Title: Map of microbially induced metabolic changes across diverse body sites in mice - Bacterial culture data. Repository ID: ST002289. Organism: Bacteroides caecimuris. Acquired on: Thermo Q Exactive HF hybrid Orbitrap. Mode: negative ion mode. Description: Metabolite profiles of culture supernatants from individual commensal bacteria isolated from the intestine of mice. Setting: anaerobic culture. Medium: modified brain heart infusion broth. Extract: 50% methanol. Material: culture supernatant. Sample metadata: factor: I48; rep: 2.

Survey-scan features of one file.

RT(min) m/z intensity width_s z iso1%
8.01 327.116 6.1e4 5 - -
8.01 672.234 1.9e4 3 - -
8.03 230.063 7.8e4 4 1 6
8.03 254.025 4.6e4 4 - -
8.03 352.147 4.3e4 4 1 14
8.03 202.011 3.0e4 4 - -
8.03 158.043 3.0e4 4 - -
8.03 386.119 2.6e4 3 - -
8.03 225.048 2.5e4 4 - -
8.03 364.150 2.5e4 11 1 19
8.03 322.012 1.3e4 4 - -
8.04 426.123 1.1e5 4 1 14
8.04 430.154 9.7e4 3 - -
8.04 205.064 9.3e4 3 - -
8.04 341.107 9.2e4 4 1 13
8.04 431.138 7.1e4 4 1 16
8.04 377.084 6.6e4 4 - -
8.04 229.079 6.1e4 3 - -
8.04 385.207 5.8e4 5 1 16
8.04 306.093 5.6e4 32 - -
8.04 156.027 4.9e4 4 - -
8.04 230.113 4.8e4 3 - -
8.04 328.186 4.6e4 23 - -
8.04 343.197 4.2e4 3 - -
8.04 602.280 3.7e4 10 1 32
8.04 631.307 3.3e4 3 - -
8.04 72.009 3.1e4 4 - -
8.04 400.090 2.9e4 4 - -
8.04 528.152 2.7e4 3 - -
8.04 357.213 2.7e4 4 - -
8.04 281.113 2.7e4 3 - -
8.04 523.087 2.6e4 4 - -
8.04 471.073 2.5e4 4 - -
8.04 342.140 2.4e4 4 - -
8.04 559.233 2.1e4 4 - -
8.04 379.081 1.8e4 4 - -
8.04 233.969 1.7e4 4 - -
8.04 522.291 1.5e4 4 - -
8.04 527.207 1.4e4 4 - -
8.04 119.047 1.4e4 4 - -
8.04 393.186 1.3e4 7 - -
8.05 223.083 9.7e4 4 1 7
8.05 397.218 5.0e4 3 - -
8.05 193.072 3.9e4 4 - -
8.05 271.090 2.0e4 3 - -
8.05 718.373 1.4e4 4 - -
8.06 265.093 2.5e4 4 - -
8.06 142.981 1.7e4 17 - -
8.06 376.197 1.6e4 4 - -
8.07 285.105 9.3e4 3 1 8
8.07 292.129 6.9e4 3 - -
8.07 227.103 5.5e4 4 - -
8.07 472.239 4.6e4 3 - -
8.07 548.245 4.3e4 3 - -
8.07 278.113 2.8e4 3 - -
8.07 425.239 2.4e4 7 1 23
8.07 290.087 2.2e4 9 - -
8.07 358.158 2.1e4 7 - -
8.07 617.273 1.7e4 6 1 35
8.07 208.082 1.4e4 5 - -
8.09 250.093 9.3e4 6 1 12
8.09 508.236 2.2e4 4 - -
8.09 417.234 2.0e4 4 - -
8.09 454.265 1.3e4 4 - -
8.10 132.867 9.0e4 8 - -
8.10 267.095 8.9e4 3 - -
8.10 157.872 3.0e4 5 - -
8.10 439.218 2.9e4 5 1 27
8.10 360.176 2.4e4 4 - -
8.10 253.079 2.3e4 14 - -
8.10 335.082 1.5e4 3 - -
8.11 264.109 1.1e5 3 - -
8.11 666.344 8.7e4 3 1 32
8.11 235.075 4.9e4 8 - -
8.11 386.153 4.9e4 3 - -
8.11 349.160 2.8e4 11 1 16
8.11 473.223 2.6e4 4 1 15
8.11 241.079 1.9e4 3 - -
8.11 302.134 1.5e4 3 - -
8.11 276.101 1.5e4 3 - -
8.12 237.087 3.4e4 4 - -
8.12 371.192 2.1e4 5 - -
8.12 574.253 1.6e4 4 - -
8.14 277.085 9.5e4 4 1 12
8.14 293.113 7.2e4 3 - -
8.14 576.232 6.1e4 3 - -
8.14 198.049 5.8e4 3 - -
8.14 174.076 5.1e4 3 - -
8.14 284.135 2.0e4 3 - -
8.14 429.233 2.0e4 5 - -
8.14 364.161 2.0e4 5 - -
8.14 446.212 1.6e4 7 - -
8.15 435.198 5.0e4 3 1 18
8.15 682.375 4.9e4 3 - -
8.15 360.187 4.1e4 3 - -
8.15 279.097 3.7e4 3 - -
8.15 326.132 3.3e4 5 - -
8.15 332.181 2.5e4 3 - -
8.15 242.125 2.1e4 4 - -
8.15 275.069 2.1e4 4 - -
8.15 532.250 2.0e4 4 1 25
8.15 526.213 1.5e4 4 - -
8.15 199.037 1.4e4 3 - -
8.16 374.137 1.1e5 4 1 16
8.16 274.139 1.1e5 4 1 10
8.16 656.360 8.0e4 3 - -
8.16 187.108 6.8e4 3 - -
8.16 312.116 3.5e4 5 1 10
8.16 551.317 2.3e4 5 1 32
8.16 309.108 1.8e4 3 - -
8.16 431.212 1.7e4 5 - -
8.18 360.176 7.6e4 3 1 15
8.18 640.328 6.3e4 4 1 25
8.18 338.134 5.3e4 2 - -
8.18 348.122 5.2e4 3 1 16
8.18 329.181 4.7e4 5 - -
8.18 146.923 3.8e4 67 - -
8.18 267.097 2.1e4 4 - -
8.18 112.963 1.9e4 16 - -
8.18 385.135 1.5e4 3 - -
8.18 252.098 1.3e4 9 - -
8.19 388.171 9.5e4 3 - -
8.19 216.048 8.5e4 3 - -
8.19 144.027 4.6e4 3 - -
8.19 434.202 3.8e4 3 - -
8.19 72.009 2.6e4 4 - -
8.19 421.181 2.5e4 5 1 25
8.19 240.009 2.3e4 3 - -
8.19 84.009 2.2e4 21 - -
8.19 187.996 2.1e4 3 - -
8.19 211.033 2.1e4 3 - -
8.19 189.012 1.4e4 3 - -
8.19 160.061 1.3e4 3 - -
8.20 231.097 1.1e5 5 1 7
8.20 187.071 4.5e4 3 - -
8.20 230.113 2.0e4 4 - -
8.20 375.187 1.6e4 8 - -
8.20 277.121 1.5e4 4 - -
8.20 398.202 1.4e4 6 - -
8.20 273.108 1.4e4 4 - -
8.21 256.129 9.6e4 3 - -
8.21 211.108 8.6e4 12 1 9
8.21 560.237 6.5e4 3 1 25
8.21 315.166 6.2e4 5 1 13
8.21 544.260 5.2e4 3 - -
8.21 127.051 4.5e4 3 - -
8.21 435.186 1.9e4 6 1 21
8.21 283.090 1.9e4 3 - -
8.21 445.228 1.7e4 2 - -
8.23 288.155 7.0e4 2 - -
8.23 426.234 5.4e4 5 1 24
8.23 271.090 5.2e4 3 - -
8.23 412.218 4.5e4 6 1 20
8.23 594.250 4.0e4 3 1 33
8.23 379.170 3.2e4 5 1 19
8.23 182.056 2.5e4 3 - -
8.23 389.202 2.5e4 3 - -
8.23 337.150 1.9e4 3 - -
8.23 199.033 1.3e4 5 - -
8.24 360.122 5.7e4 3 - -
8.24 308.124 3.0e4 2 - -
8.24 704.305 1.6e4 5 - -
8.24 457.228 1.3e4 5 - -
8.25 302.134 8.4e4 5 1 14
8.25 574.333 8.0e4 4 1 32
8.25 388.171 5.2e4 2 - -
8.25 429.197 4.6e4 4 1 22
8.25 224.103 2.1e4 5 - -
8.25 498.255 1.8e4 4 - -
8.25 364.150 1.7e4 5 - -
8.25 740.321 1.7e4 4 1 27
8.25 224.076 1.5e4 5 - -
8.26 346.160 1.0e5 6 - -
8.26 331.107 5.8e4 7 - -
8.26 318.165 5.8e4 3 - -
8.26 438.234 4.3e4 3 - -
8.26 477.281 2.8e4 5 - -
8.26 248.959 2.0e4 8 - -
8.26 257.074 1.3e4 4 - -
8.26 158.846 1.3e4 7 - -
8.28 132.867 1.1e5 4 - -
8.28 170.870 9.3e4 3 - -
8.28 126.880 9.3e4 6 - -
8.28 244.129 9.2e4 4 - -
8.28 164.835 7.6e4 11 - -
8.28 180.899 6.8e4 3 - -
8.28 134.864 6.7e4 4 - -
8.28 102.948 6.6e4 4 - -
8.28 128.877 5.4e4 6 - -
8.28 172.867 5.3e4 8 - -
8.28 134.865 4.8e4 4 - -
8.28 136.909 4.3e4 5 - -
8.28 258.914 4.1e4 3 - -
8.28 336.857 4.0e4 5 - -
8.28 323.027 3.8e4 4 - -
8.28 188.932 3.0e4 4 - -
8.28 362.874 2.6e4 4 1 24
8.28 136.862 2.5e4 4 - -
8.28 182.896 2.2e4 8 - -
8.28 181.071 2.1e4 9 - -
